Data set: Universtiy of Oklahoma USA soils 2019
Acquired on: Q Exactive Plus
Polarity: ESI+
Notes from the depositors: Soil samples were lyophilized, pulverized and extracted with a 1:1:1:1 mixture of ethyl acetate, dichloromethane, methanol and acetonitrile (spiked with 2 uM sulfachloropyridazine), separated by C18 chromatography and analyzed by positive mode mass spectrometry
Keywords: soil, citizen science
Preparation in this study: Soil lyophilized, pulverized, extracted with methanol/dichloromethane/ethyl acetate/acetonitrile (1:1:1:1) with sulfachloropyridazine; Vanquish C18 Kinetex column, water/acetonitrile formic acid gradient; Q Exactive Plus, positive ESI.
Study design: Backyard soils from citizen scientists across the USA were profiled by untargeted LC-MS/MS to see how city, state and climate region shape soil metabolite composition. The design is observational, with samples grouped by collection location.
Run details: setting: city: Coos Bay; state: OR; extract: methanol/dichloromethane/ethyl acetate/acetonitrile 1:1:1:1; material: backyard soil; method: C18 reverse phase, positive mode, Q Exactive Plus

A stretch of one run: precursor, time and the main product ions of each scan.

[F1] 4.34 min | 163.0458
Intense (> 50 %)	140.0298
Moderate (10–50 %)	105.0337; 116.9663; 139.9821; 163.0457
Faint (≤ 10 %)	80.9455; 84.9601; 98.9560; 117.0699; 122.0190; 138.0340; 145.0650

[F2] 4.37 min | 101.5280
Intense (> 50 %)	56.9655; 79.0183
Moderate (10–50 %)	70.0131; 88.0235

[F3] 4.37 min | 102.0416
Intense (> 50 %)	56.9655
Moderate (10–50 %)	70.0132; 79.0184; 88.0236

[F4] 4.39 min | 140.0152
Intense (> 50 %)	74.0969
Moderate (10–50 %)	56.9655; 114.0892
Faint (≤ 10 %)	80.9455; 116.9660; 116.9723

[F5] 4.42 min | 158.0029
Intense (> 50 %)	97.0079; 106.9921; 125.0025
Moderate (10–50 %)	78.9975; 130.0078; 148.0185
Faint (≤ 10 %)	56.9655; 112.0758; 112.1121; 120.0237; 130.0861; 158.0026

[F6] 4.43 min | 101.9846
Intense (> 50 %)	56.9655
Moderate (10–50 %)	70.0131; 79.0184; 88.0236

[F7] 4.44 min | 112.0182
Intense (> 50 %)	77.0133; 89.0024
Moderate (10–50 %)	56.9655; 61.0404; 68.0081; 86.0185; 98.0076
Faint (≤ 10 %)	88.0236; 95.0246; 103.9338

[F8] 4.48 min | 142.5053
Intense (> 50 %)	120.0236
Moderate (10–50 %)	60.9584; 78.9977; 97.0078
Faint (≤ 10 %)	56.9429; 60.9871; 72.9378; 73.0381; 97.0765; 102.0132; 113.9640; 117.9120; 138.0341

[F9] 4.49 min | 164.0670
Intense (> 50 %)	100.0247
Moderate (10–50 %)	82.0142; 106.0372; 118.0350; 123.0407; 141.0247
Faint (≤ 10 %)	56.9655; 102.0916; 105.0341; 117.9664; 120.1022; 139.9825; 140.0298; 140.9817; 141.0507

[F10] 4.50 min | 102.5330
Intense (> 50 %)	56.9655
Moderate (10–50 %)	70.0132; 79.0184; 88.0235

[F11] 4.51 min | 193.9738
Intense (> 50 %)	135.0441
Moderate (10–50 %)	58.0658; 107.0494
Faint (≤ 10 %)	170.9575

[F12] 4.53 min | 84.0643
Intense (> 50 %)	56.0502

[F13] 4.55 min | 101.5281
Intense (> 50 %)	56.9655; 79.0183
Moderate (10–50 %)	70.0131; 88.0235

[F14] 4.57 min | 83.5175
Intense (> 50 %)	56.0503
Moderate (10–50 %)	72.0642; 78.8984

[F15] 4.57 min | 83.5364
Intense (> 50 %)	56.0502
Moderate (10–50 %)	55.0403; 64.0835

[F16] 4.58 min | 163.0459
Intense (> 50 %)	140.0298; 163.0457
Moderate (10–50 %)	105.0337; 116.9664; 139.9820
Faint (≤ 10 %)	80.9455; 84.9599; 98.9559; 122.0192; 138.0338

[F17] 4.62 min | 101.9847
Intense (> 50 %)	56.9655
Moderate (10–50 %)	79.0184; 88.0235
Faint (≤ 10 %)	70.0131

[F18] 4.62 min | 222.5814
Intense (> 50 %)	176.9805; 199.9964
Moderate (10–50 %)	56.9655; 103.0069; 188.0229; 194.9913; 202.0387
Faint (≤ 10 %)	54.0345; 84.9965; 97.9916; 121.0172; 125.9862; 158.9696; 163.0176; 170.0121; 171.9913; 174.9848; 181.9858; 182.0110; 184.0281

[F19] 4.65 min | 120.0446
Intense (> 50 %)	102.0918
Faint (≤ 10 %)	74.0606; 96.9948; 97.0078; 120.0442

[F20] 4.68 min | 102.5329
Intense (> 50 %)	56.9655
Moderate (10–50 %)	70.0130; 79.0184; 88.0235

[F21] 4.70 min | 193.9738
Intense (> 50 %)	135.0440
Moderate (10–50 %)	58.0658; 107.0494
Faint (≤ 10 %)	100.0244

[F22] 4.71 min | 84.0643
Intense (> 50 %)	56.0502
Faint (≤ 10 %)	55.0548; 67.0550

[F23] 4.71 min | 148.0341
Intense (> 50 %)	122.0193
Moderate (10–50 %)	99.0036; 132.0033; 145.0349
Faint (≤ 10 %)	56.9654; 78.9979; 80.9932; 97.0079; 104.0086; 105.0702; 110.0839; 140.0298

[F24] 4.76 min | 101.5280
Intense (> 50 %)	56.9655; 79.0183
Moderate (10–50 %)	70.0131; 88.0235

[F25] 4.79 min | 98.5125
Intense (> 50 %)	56.9655

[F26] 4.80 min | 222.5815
Intense (> 50 %)	176.9804; 199.9964
Moderate (10–50 %)	56.9655; 194.9911; 202.0385
Faint (≤ 10 %)	54.0345; 84.9965; 103.0069; 107.9756; 121.0173; 125.9862; 140.0018; 158.9696; 163.0175; 170.0119; 171.9919; 174.9845; 181.9858; 182.0109; 184.0279; 188.0229

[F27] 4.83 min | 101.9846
Intense (> 50 %)	56.9655; 79.0184
Moderate (10–50 %)	70.0131; 88.0236

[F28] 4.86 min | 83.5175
Intense (> 50 %)	56.0502
Moderate (10–50 %)	53.0038; 71.8716

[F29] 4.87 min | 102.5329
Intense (> 50 %)	56.9655
Moderate (10–50 %)	70.0132; 79.0184; 88.0236

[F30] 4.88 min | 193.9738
Intense (> 50 %)	135.0441
Moderate (10–50 %)	58.0658; 107.0494
Faint (≤ 10 %)	176.0706

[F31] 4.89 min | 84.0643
Intense (> 50 %)	56.0502
Faint (≤ 10 %)	52.0715; 61.9293; 67.0549; 69.0579

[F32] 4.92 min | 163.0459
Intense (> 50 %)	140.0298; 163.0458
Moderate (10–50 %)	116.9664; 139.9822
Faint (≤ 10 %)	80.9456; 84.9602; 98.9559; 105.0338; 122.0189; 138.0340

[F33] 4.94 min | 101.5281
Intense (> 50 %)	56.9655; 79.0183
Moderate (10–50 %)	70.0131; 88.0236

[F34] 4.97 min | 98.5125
Intense (> 50 %)	56.9655
Faint (≤ 10 %)	70.0657

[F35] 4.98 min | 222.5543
Intense (> 50 %)	176.9805; 199.9965
Moderate (10–50 %)	56.9655; 194.9911
Faint (≤ 10 %)	82.9954; 97.9918; 122.0091; 158.9697; 171.9913; 174.9850; 181.9858

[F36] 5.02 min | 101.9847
Intense (> 50 %)	56.9655; 79.0184
Moderate (10–50 %)	70.0131; 88.0236
Faint (≤ 10 %)	61.0079

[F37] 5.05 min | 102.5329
Intense (> 50 %)	56.9655
Moderate (10–50 %)	70.0132; 79.0184; 88.0236

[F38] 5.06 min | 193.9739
Intense (> 50 %)	135.0440
Moderate (10–50 %)	58.0658; 107.0494

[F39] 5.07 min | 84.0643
Intense (> 50 %)	56.0502
Moderate (10–50 %)	70.9622

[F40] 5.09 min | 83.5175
Intense (> 50 %)	56.0501
Moderate (10–50 %)	55.0550; 55.3338; 58.6114; 58.8342
